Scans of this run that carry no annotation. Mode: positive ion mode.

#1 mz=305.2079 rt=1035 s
ms2 = {305.2061: 100, 218.1585: 17, 215.0622: 21, 213.0557: 12, 175.0143: 23, 157.0174: 9, 108.0792: 19, 86.1042: 25, 74.0592: 35, 71.0873: 10}

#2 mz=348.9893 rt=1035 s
ms2 = {319.1539: 63, 291.1533: 50, 290.1536: 100, 239.1127: 86, 217.1158: 68, 177.0864: 37, 160.1195: 39, 149.1316: 42, 139.0141: 96, 137.1308: 38}

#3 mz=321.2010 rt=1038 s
ms2 = {321.2016: 100, 289.1277: 18, 242.2137: 15, 219.1357: 20, 189.0421: 25, 179.0422: 26, 136.0698: 25, 129.9850: 40, 111.0798: 26, 93.0696: 31}

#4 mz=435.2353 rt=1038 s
ms2 = {435.2346: 66, 381.1570: 100, 379.3304: 69, 315.3770: 79, 305.1723: 97, 217.1171: 71, 169.0463: 78, 129.9847: 93, 115.0732: 75, 68.9951: 65}

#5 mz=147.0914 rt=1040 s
ms2 = {147.0887: 84, 109.0496: 36, 106.0628: 12, 105.9551: 55, 104.0284: 36, 77.0366: 20, 68.0558: 40, 67.9323: 69, 66.0332: 52, 64.9270: 100}

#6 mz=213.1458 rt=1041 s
ms2 = {213.1464: 26, 181.9854: 62, 140.9181: 58, 103.9141: 24, 102.0965: 17, 97.0859: 22, 85.9420: 20, 83.9770: 52, 83.0864: 65, 69.0681: 100}

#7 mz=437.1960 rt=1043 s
ms2 = {437.1928: 100, 407.2353: 10, 395.9956: 4, 326.1571: 5, 301.1013: 4, 293.1712: 7, 285.1012: 4, 243.0874: 6, 205.1515: 6, 98.0324: 5}

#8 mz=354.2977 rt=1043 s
ms2 = {354.2978: 100, 311.2964: 8, 253.1733: 10, 236.8316: 5, 235.1318: 6, 220.9311: 9, 135.0784: 8, 90.9762: 17, 80.9464: 15, 62.9820: 33}

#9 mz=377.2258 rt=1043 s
ms2 = {377.2273: 100, 349.2272: 27, 345.2015: 30, 305.2523: 69, 285.6987: 27, 260.1382: 30, 205.9611: 33, 191.1084: 57, 99.0783: 44, 96.0194: 46}

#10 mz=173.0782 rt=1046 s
ms2 = {173.0790: 38, 160.0958: 50, 157.8646: 16, 149.0224: 10, 148.0344: 16, 146.1676: 11, 146.0826: 100, 129.0133: 5, 77.0390: 33, 70.0628: 43}

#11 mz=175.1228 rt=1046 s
ms2 = {175.1197: 79, 149.0194: 20, 148.1017: 5, 146.1187: 10, 146.0838: 100, 120.0813: 47, 91.9775: 90, 88.9379: 51, 84.9391: 35, 74.9298: 57}

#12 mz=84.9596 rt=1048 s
ms2 = {84.9591: 100, 80.2335: 96}

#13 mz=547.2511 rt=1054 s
ms2 = {547.2504: 100, 501.0947: 3, 474.2302: 5, 348.1630: 6, 248.1355: 4, 226.9486: 4, 177.1099: 4, 133.0841: 5, 80.9471: 5, 67.0535: 4}

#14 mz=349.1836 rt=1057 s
ms2 = {349.1839: 100, 334.1385: 11, 291.1537: 11, 277.1753: 11, 263.1628: 9, 243.2104: 12, 169.0466: 7, 151.1128: 15, 135.1136: 10, 82.9429: 7}

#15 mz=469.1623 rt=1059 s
ms2 = {454.2666: 44, 451.2706: 59, 405.1601: 61, 356.8350: 55, 355.1465: 41, 339.8059: 54, 327.1745: 56, 240.2266: 56, 239.1026: 100, 90.9763: 98}

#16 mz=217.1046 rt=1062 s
ms2 = {217.1031: 100, 176.9629: 25, 163.1103: 29, 145.0776: 4, 145.0151: 19, 143.1855: 4, 143.1609: 26, 98.9736: 37, 97.0995: 26, 80.9475: 57}

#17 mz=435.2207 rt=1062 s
ms2 = {403.2456: 28, 380.1751: 48, 379.1692: 100, 334.2362: 28, 309.1597: 27, 288.2885: 30, 237.1106: 41, 170.0493: 32, 157.0826: 77, 107.0703: 46}

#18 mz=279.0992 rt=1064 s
ms2 = {261.1415: 45, 238.0480: 57, 213.1149: 42, 196.0011: 59, 165.0913: 100, 161.0928: 88, 153.9554: 65, 137.0932: 75, 120.0870: 48, 84.0866: 49}

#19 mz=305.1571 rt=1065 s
ms2 = {305.1602: 100, 287.1953: 8, 197.1171: 8, 161.1310: 8, 145.0159: 12, 124.0365: 6, 111.0417: 12, 90.9767: 6, 70.0625: 9, 63.9928: 2}

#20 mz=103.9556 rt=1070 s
ms2 = {77.1888: 14, 77.0378: 28, 75.8066: 31, 73.2413: 7, 71.2363: 5, 63.0387: 10, 62.2995: 20, 61.0775: 100}

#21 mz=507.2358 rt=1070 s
ms2 = {507.2384: 100, 465.1758: 12, 442.0247: 10, 430.7030: 13, 337.1628: 11, 335.1747: 10, 319.1444: 10, 236.9209: 9, 236.8770: 14, 80.9476: 17}

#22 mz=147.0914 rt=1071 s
ms2 = {147.0898: 100, 135.1033: 34, 132.0683: 26, 121.0897: 42, 121.0260: 26, 105.9533: 15, 104.0464: 12, 88.0127: 12, 64.9761: 19, 64.9272: 75}

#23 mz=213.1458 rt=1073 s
ms2 = {153.9686: 5, 153.9029: 99, 150.1189: 14, 150.0920: 68, 140.9793: 5, 140.9553: 12, 140.9180: 96, 126.1263: 51, 93.9737: 100, 74.0542: 40}

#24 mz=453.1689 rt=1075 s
ms2 = {453.1694: 100, 407.2375: 1, 281.0979: 2, 279.1878: 1, 243.0952: 1, 241.9456: 1, 192.1500: 2, 135.0789: 4, 109.0227: 2, 90.9771: 2}

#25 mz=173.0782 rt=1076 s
ms2 = {154.9703: 100, 154.0197: 22, 146.0792: 95, 120.0936: 40, 101.9390: 38, 100.9315: 79, 98.0957: 41, 82.0263: 18, 72.9386: 33}

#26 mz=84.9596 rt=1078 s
ms2 = {75.2891: 100, 62.2131: 40}

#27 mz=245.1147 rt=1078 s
ms2 = {231.1040: 37, 222.9722: 30, 205.0530: 82, 196.8827: 15, 160.9895: 100, 144.0504: 83, 99.1057: 10, 99.0783: 88, 95.0492: 37, 93.9737: 49}

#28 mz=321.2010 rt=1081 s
ms2 = {321.2024: 100, 242.2182: 4, 233.0684: 8, 219.1360: 5, 203.2416: 2, 189.0420: 16, 178.0741: 11, 175.1117: 7, 135.1176: 15, 109.1264: 2}

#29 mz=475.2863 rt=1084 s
ms2 = {475.2880: 100, 312.1202: 6, 307.0535: 10, 226.9527: 10, 157.0832: 9, 141.0524: 7, 122.9343: 9, 90.9738: 9, 62.0612: 15, 60.0794: 14}

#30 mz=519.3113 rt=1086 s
ms2 = {519.3135: 100, 484.2704: 17, 453.1874: 9, 421.7513: 6, 346.8080: 4, 286.2707: 10, 243.8572: 4, 227.9502: 3, 106.0852: 3, 80.9470: 9}

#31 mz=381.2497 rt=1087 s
ms2 = {381.2457: 100, 323.2383: 50, 319.2346: 41, 249.1804: 44, 247.1281: 37, 240.2305: 52, 176.9203: 34, 153.0899: 61, 142.0259: 34, 126.0506: 42}

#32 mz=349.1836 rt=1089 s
ms2 = {349.1824: 100, 319.1480: 6, 293.1484: 12, 248.9054: 14, 225.9175: 3, 221.0756: 15, 209.0779: 14, 165.0852: 8, 90.9757: 8, 85.0261: 6}

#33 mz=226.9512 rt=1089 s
ms2 = {198.0784: 20, 197.1038: 23, 125.0974: 32, 109.0335: 40, 97.1011: 54, 93.0662: 35, 90.9773: 100, 89.9291: 8, 85.0992: 14, 83.0824: 10}

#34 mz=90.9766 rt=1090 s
ms2 = {77.0775: 5, 77.0626: 11, 77.0394: 100, 70.5632: 13}

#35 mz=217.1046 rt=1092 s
ms2 = {217.1052: 55, 202.1566: 63, 176.0374: 15, 161.1301: 43, 159.1153: 17, 158.0572: 21, 150.0889: 100, 112.9875: 16, 96.9252: 24, 90.9774: 59}

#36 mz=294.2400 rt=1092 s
ms2 = {294.2410: 100, 252.1155: 16, 250.1499: 4, 250.1209: 22, 239.0900: 18, 237.1063: 9, 161.8829: 22, 116.1191: 4, 90.9756: 72, 74.0601: 37}

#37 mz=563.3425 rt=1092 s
ms2 = {563.3381: 100, 515.0868: 10, 507.3449: 23, 496.7894: 18, 491.2623: 25, 475.2007: 13, 428.7731: 9, 295.1541: 14, 294.9374: 18, 123.0419: 12}

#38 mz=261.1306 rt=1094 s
ms2 = {261.1298: 100, 93.0691: 6, 88.0740: 8, 80.0999: 1, 80.0479: 19}

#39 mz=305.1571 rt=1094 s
ms2 = {305.1600: 100, 272.2324: 6, 232.1646: 6, 177.0502: 5, 139.8847: 6, 127.1111: 7, 117.1149: 8, 91.0526: 9, 73.0673: 8, 72.0889: 9}

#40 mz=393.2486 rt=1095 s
ms2 = {362.2375: 68, 361.2333: 65, 306.1305: 34, 265.1424: 61, 253.1423: 51, 239.0866: 88, 234.1246: 41, 197.9751: 52, 69.0701: 100, 66.0085: 80}

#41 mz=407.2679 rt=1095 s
ms2 = {376.2566: 52, 375.2506: 100, 343.2191: 87, 283.2379: 41, 206.0896: 86, 197.0557: 45, 190.0472: 47, 163.0726: 33, 97.0631: 88, 80.9464: 43}

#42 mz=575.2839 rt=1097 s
ms2 = {575.2803: 100, 559.2605: 3, 531.6765: 3, 496.9616: 4, 324.2077: 5, 317.1678: 4, 260.8911: 3, 226.9499: 5, 123.0410: 4, 60.0795: 9}

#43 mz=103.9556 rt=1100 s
ms2 = {77.0381: 100, 65.0143: 6, 64.9992: 8, 64.9767: 80, 63.0526: 9}

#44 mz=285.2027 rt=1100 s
ms2 = {285.2035: 100, 270.2787: 22, 244.2664: 18, 226.2263: 13, 156.1350: 18, 106.0866: 29, 82.9441: 12, 76.0744: 16, 71.0571: 17, 60.0544: 33}

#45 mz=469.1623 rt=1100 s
ms2 = {469.1605: 54, 377.1879: 24, 295.1270: 40, 280.1949: 69, 252.8741: 40, 198.9552: 30, 129.9848: 74, 90.9751: 26, 88.0729: 100, 80.9483: 60}

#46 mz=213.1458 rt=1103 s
ms2 = {198.2438: 9, 198.1817: 100, 171.0886: 45, 168.0423: 6, 139.0038: 60, 115.0648: 8, 115.0523: 24, 113.0833: 10, 109.0286: 85, 84.9585: 74}

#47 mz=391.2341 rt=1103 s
ms2 = {361.2373: 100, 347.0004: 34, 304.8093: 20, 295.1924: 23, 275.1608: 23, 136.0482: 24, 124.9381: 24, 71.0498: 35, 64.9762: 41, 62.9813: 25}

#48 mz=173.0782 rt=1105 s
ms2 = {147.1213: 5, 147.0885: 46, 146.1145: 11, 146.0840: 100, 98.9591: 22, 85.9429: 36, 73.9451: 48, 70.0641: 22, 64.9249: 61}

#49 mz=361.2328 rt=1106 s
ms2 = {361.2332: 27, 319.1815: 16, 318.2621: 24, 305.1749: 20, 299.3153: 13, 256.2570: 16, 90.9754: 100, 86.0974: 24, 80.9466: 39, 71.0493: 29}

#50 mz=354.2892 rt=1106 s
ms2 = {309.2589: 54, 220.9307: 38, 175.0135: 34, 167.0680: 64, 144.0981: 36, 144.0618: 100, 143.0549: 62, 106.0729: 51, 90.9751: 82, 75.0437: 74}

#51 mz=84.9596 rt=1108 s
ms2 = {71.6133: 100, 69.6684: 7}

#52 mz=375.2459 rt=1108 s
ms2 = {375.2491: 53, 343.2189: 62, 317.2045: 68, 284.2917: 49, 274.9669: 45, 265.1503: 38, 219.9934: 45, 167.0283: 35, 90.9769: 100, 69.0666: 86}

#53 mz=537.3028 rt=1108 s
ms2 = {537.3007: 100, 493.2895: 34, 403.1472: 43, 332.8947: 32, 265.8605: 46, 232.1312: 45, 199.0203: 77, 90.9769: 33, 87.0427: 46, 82.9446: 68}

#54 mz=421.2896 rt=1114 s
ms2 = {421.2908: 100, 391.2488: 12, 391.2102: 14, 371.2068: 17, 354.2974: 10, 333.1645: 12, 208.1282: 13, 147.0717: 14, 90.9756: 47, 82.9448: 9}

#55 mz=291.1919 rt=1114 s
ms2 = {291.1893: 61, 261.1049: 19, 140.8912: 90, 132.0780: 29, 131.0330: 7, 112.9987: 10, 93.0223: 6, 92.9800: 100, 90.9757: 47, 68.9703: 5}

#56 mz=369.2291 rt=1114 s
ms2 = {322.1800: 73, 281.0980: 54, 269.1351: 35, 256.0949: 66, 251.1582: 40, 248.0062: 36, 237.0640: 50, 174.0889: 47, 97.0246: 100, 83.0075: 92}

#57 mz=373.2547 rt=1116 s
ms2 = {373.2541: 100, 344.2202: 7, 343.2164: 12, 317.2366: 5, 226.2202: 3, 225.1094: 3, 105.0526: 6, 90.9773: 8, 85.0639: 8, 82.9443: 3}

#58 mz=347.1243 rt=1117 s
ms2 = {289.1376: 56, 277.1389: 71, 231.0882: 81, 227.2528: 66, 180.0972: 65, 120.0782: 100, 109.0985: 57, 99.9942: 48, 82.9426: 100, 80.9462: 61}

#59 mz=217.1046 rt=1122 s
ms2 = {217.1038: 100, 199.1115: 38, 199.0876: 40, 188.1230: 28, 159.1143: 28, 129.1134: 44, 118.0662: 19, 106.0844: 27, 80.9482: 84, 62.9804: 20}

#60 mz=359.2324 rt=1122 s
ms2 = {329.2056: 23, 324.3623: 100, 318.2037: 52, 298.1848: 65, 241.1109: 19, 226.2121: 59, 123.1144: 33, 90.9757: 73, 81.0306: 43, 69.0701: 46}

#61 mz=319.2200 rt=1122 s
ms2 = {233.0310: 51, 200.9913: 38, 181.0802: 37, 172.0047: 100, 160.9918: 24, 152.9435: 74, 120.0017: 77, 112.9909: 29, 87.0425: 29, 64.9766: 73}

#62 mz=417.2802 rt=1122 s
ms2 = {417.2834: 100, 388.2502: 5, 337.2522: 5, 297.1273: 5, 273.1398: 6, 215.1021: 6, 160.0724: 4, 138.0645: 8, 108.0443: 6, 90.9758: 13}

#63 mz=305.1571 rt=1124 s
ms2 = {305.1562: 100, 263.2562: 2, 245.1804: 2, 245.1498: 7, 234.8204: 7, 207.0996: 4, 164.9285: 6, 113.0586: 13, 90.9746: 7, 80.9470: 4}

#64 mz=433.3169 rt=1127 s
ms2 = {433.3174: 100, 402.7310: 29, 333.1688: 32, 230.0791: 58, 215.0532: 62, 123.0433: 50, 90.9765: 55, 83.0478: 30, 82.9426: 44, 80.9471: 70}

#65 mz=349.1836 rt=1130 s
ms2 = {349.1834: 100, 224.9415: 6, 217.1182: 8, 203.1058: 11, 187.1473: 5, 157.0566: 8, 135.1145: 6, 98.9191: 8, 90.9763: 3, 80.9479: 11}

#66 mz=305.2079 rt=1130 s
ms2 = {305.2042: 100, 290.1449: 16, 264.1208: 19, 223.8259: 7, 189.0574: 19, 181.1185: 26, 171.1144: 17, 134.0556: 24, 83.0848: 23, 80.9473: 22}

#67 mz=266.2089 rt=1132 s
ms2 = {241.2660: 5, 209.1309: 9, 184.8832: 26, 129.0584: 7, 119.9954: 9, 85.0651: 46, 80.9459: 22, 70.0737: 100}

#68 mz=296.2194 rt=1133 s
ms2 = {296.2177: 63, 279.1595: 42, 222.1451: 95, 193.1544: 43, 184.8846: 38, 178.9472: 100, 178.0738: 51, 149.0531: 77, 119.0835: 38, 74.0949: 85}

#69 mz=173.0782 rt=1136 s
ms2 = {159.1391: 12, 159.1046: 100, 113.9661: 6}

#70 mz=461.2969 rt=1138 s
ms2 = {394.3061: 32, 393.3085: 100, 375.2373: 11, 374.2320: 12, 337.3178: 15, 290.2441: 43, 253.0351: 19, 237.0702: 16, 126.0510: 27, 87.0426: 16}

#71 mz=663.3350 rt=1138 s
ms2 = {663.3336: 100, 548.3456: 3, 416.2028: 6, 392.7936: 3, 354.8945: 4, 327.9245: 5, 239.0834: 4, 216.9227: 3, 184.8848: 4, 169.0866: 4}

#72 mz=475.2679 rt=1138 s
ms2 = {475.2632: 100, 445.7907: 9, 428.2461: 7, 380.6720: 8, 309.0938: 8, 297.2606: 10, 226.8873: 8, 186.9136: 8, 90.9753: 11, 71.0859: 8}

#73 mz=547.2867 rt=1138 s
ms2 = {547.2862: 100, 490.2607: 6, 475.1135: 9, 441.8098: 9, 309.8683: 7, 278.8980: 18, 239.1234: 5, 194.1251: 6, 90.9756: 12, 89.0594: 10}

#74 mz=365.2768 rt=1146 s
ms2 = {365.2796: 57, 307.2729: 56, 240.2335: 26, 221.0780: 19, 189.0398: 18, 176.9200: 32, 167.0664: 26, 126.0523: 100, 80.9484: 53, 62.9821: 20}

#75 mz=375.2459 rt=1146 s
ms2 = {375.2486: 100, 357.1774: 35, 302.8858: 28, 290.1389: 32, 223.1254: 28, 222.9465: 23, 163.0963: 20, 126.9469: 21, 109.1009: 30, 90.9754: 55}

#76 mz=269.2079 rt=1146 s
ms2 = {269.2110: 65, 239.0877: 18, 186.0392: 13, 185.9299: 6, 123.0408: 33, 107.0871: 17, 102.1294: 6, 102.0908: 100, 95.0840: 11, 62.0583: 60}

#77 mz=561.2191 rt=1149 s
ms2 = {561.2202: 100, 517.3076: 4, 517.2263: 7, 475.1851: 14, 288.9193: 6, 208.1069: 5, 128.0779: 6, 127.0747: 20, 90.9756: 7, 69.0327: 11}

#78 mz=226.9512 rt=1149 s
ms2 = {169.9569: 9, 167.1027: 55, 119.8739: 43, 108.0776: 52, 105.0662: 57, 103.9635: 26, 95.9380: 34, 91.9790: 85, 90.9772: 100, 81.0712: 13}

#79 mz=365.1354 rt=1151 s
ms2 = {365.1354: 100, 335.2192: 9, 309.1670: 11, 307.2702: 30, 275.9985: 13, 262.2066: 14, 233.0671: 16, 161.1303: 12, 130.0988: 19, 81.0295: 12}

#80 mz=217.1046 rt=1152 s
ms2 = {217.1046: 100, 135.8704: 17, 94.0652: 5, 90.9750: 10, 83.0505: 9, 80.9475: 97, 73.0905: 20}

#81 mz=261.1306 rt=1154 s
ms2 = {261.1325: 100, 245.7450: 1, 159.0468: 1, 146.9101: 6, 127.9682: 4, 93.1098: 1, 93.0678: 17}

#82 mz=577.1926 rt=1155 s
ms2 = {577.1948: 100, 560.4396: 37, 451.1817: 19, 439.3714: 22, 436.1730: 19, 319.1818: 28, 315.1531: 19, 306.8976: 20, 226.9509: 24, 193.0771: 22}

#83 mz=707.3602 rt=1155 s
ms2 = {707.3616: 100, 543.3843: 8, 502.8419: 7, 502.8219: 5, 447.0953: 4, 430.8381: 4, 427.7317: 5, 394.2987: 4, 324.1866: 8, 261.1426: 8}

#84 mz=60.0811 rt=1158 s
ms2 = {60.1127: 4, 60.1022: 7, 60.0811: 100}

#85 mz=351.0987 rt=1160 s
ms2 = {321.2040: 48, 313.0757: 30, 293.1348: 77, 291.2318: 33, 265.1714: 28, 249.1489: 53, 186.2198: 34, 129.9843: 23, 90.9761: 100, 80.9462: 56}

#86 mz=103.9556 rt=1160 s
ms2 = {81.0085: 16, 65.0385: 100, 62.9286: 52}

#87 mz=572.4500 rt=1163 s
ms2 = {572.4482: 100, 395.2437: 15, 337.1910: 13, 283.2629: 90, 215.1267: 45, 185.1160: 17, 184.8858: 15, 174.9245: 12, 80.9474: 15, 60.0797: 28}

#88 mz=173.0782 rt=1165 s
ms2 = {146.4997: 30, 146.2975: 6, 146.1986: 12, 146.0835: 100, 144.0783: 68, 133.1075: 11}

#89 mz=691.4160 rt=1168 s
ms2 = {414.2657: 20, 413.2641: 100, 302.1451: 6, 301.1401: 40}

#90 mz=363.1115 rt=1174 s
ms2 = {307.2721: 39, 262.2136: 37, 261.0420: 63, 217.0683: 25, 143.1046: 23, 126.0530: 33, 90.9761: 100, 84.9596: 37, 84.9105: 22, 82.9441: 30}

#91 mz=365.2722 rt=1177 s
ms2 = {365.2728: 100, 347.2129: 27, 298.9694: 26, 262.2116: 20, 240.2308: 36, 144.1379: 22, 95.0839: 23, 92.9804: 44, 90.9756: 75, 80.9460: 22}

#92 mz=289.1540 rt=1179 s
ms2 = {258.1341: 9, 233.1071: 11, 228.2300: 13, 196.1333: 11, 187.8613: 10, 185.2181: 4, 106.0865: 13, 90.9758: 100, 80.9468: 17}

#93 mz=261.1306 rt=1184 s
ms2 = {261.1311: 100, 256.1785: 2, 200.1985: 5, 116.8782: 2, 107.0690: 11, 85.0052: 1, 84.9853: 1, 84.9598: 8, 64.9783: 6}

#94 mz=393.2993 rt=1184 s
ms2 = {393.2946: 100, 361.2340: 28, 336.3041: 27, 335.3054: 41, 206.9543: 14, 142.9396: 16, 133.9810: 16, 129.9838: 18, 80.9463: 20, 71.0833: 41}

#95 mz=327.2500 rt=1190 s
ms2 = {327.2501: 100, 310.3127: 7, 289.1502: 5, 239.1265: 5, 197.0712: 5, 140.1444: 6, 134.0203: 7, 89.0594: 6, 86.9925: 8, 80.9466: 4}

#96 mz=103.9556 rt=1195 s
ms2 = {64.9265: 8, 62.9289: 19, 60.0800: 100}

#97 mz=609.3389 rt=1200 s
ms2 = {609.3388: 100, 589.8052: 1, 418.9698: 1, 337.9286: 1, 336.9275: 1, 324.1725: 1, 229.1535: 1, 227.2005: 1, 200.9492: 1, 136.0476: 1}

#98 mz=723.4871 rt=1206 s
ms2 = {723.4859: 100, 656.4107: 1, 599.2643: 1, 526.3324: 1, 513.3486: 1, 362.2706: 1, 361.2719: 1, 226.9493: 1, 145.1011: 1, 86.0948: 1}

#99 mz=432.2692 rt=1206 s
ms2 = {432.2682: 100, 401.2632: 5, 308.2317: 6, 299.1918: 6, 218.1594: 6, 205.8929: 7, 157.0834: 5, 134.0683: 7, 90.9745: 10, 71.0863: 14}

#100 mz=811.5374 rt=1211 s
ms2 = {811.5380: 100, 567.3610: 2, 309.2059: 1, 218.9196: 1, 184.0759: 1}

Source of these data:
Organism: Homo sapiens
MS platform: 6540 Q-TOF LC/MS
Study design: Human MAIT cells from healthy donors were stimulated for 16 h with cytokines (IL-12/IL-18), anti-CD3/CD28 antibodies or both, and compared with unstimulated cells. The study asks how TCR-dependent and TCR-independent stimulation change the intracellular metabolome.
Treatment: IL-12/IL-18 plus anti-CD3/CD28
Time: 16 h
Material: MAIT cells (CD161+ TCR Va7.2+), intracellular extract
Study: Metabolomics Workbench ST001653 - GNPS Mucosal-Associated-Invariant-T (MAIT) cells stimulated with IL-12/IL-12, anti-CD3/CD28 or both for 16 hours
